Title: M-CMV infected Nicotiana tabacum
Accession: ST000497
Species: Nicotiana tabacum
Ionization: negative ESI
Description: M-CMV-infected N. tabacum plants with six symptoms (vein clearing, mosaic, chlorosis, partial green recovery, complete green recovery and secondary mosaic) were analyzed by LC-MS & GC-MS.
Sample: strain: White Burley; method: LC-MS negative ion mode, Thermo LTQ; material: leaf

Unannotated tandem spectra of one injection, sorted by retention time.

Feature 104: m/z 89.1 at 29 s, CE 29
88.7: 1000
88.0: 75

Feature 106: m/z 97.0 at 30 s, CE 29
96.8: 1000
52.7: 60

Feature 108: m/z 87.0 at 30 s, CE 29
86.8: 1000
86.0: 76

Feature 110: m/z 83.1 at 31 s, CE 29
82.7: 1000

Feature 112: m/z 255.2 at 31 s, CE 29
255.2: 1000
237.0: 474
235.7: 121
210.1: 118
211.1: 99
232.9: 91
171.0: 86
182.8: 59
222.0: 40
192.7: 36
211.9: 34
209.4: 32
192.0: 32
178.6: 30
118.9: 30
88.9: 18

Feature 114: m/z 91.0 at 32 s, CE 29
90.7: 1000
59.0: 1
59.9: 1

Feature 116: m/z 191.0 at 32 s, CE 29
110.8: 1000
172.8: 231

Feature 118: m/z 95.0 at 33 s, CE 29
94.8: 1000
85.9: 63
58.7: 46
63.7: 38
86.7: 10

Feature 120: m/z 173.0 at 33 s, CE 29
128.8: 1000
110.7: 541

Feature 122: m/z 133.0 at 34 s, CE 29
132.8: 1000
114.9: 129

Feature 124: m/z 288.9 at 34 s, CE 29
190.9: 1000

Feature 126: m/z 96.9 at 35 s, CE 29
96.7: 1000
78.9: 1
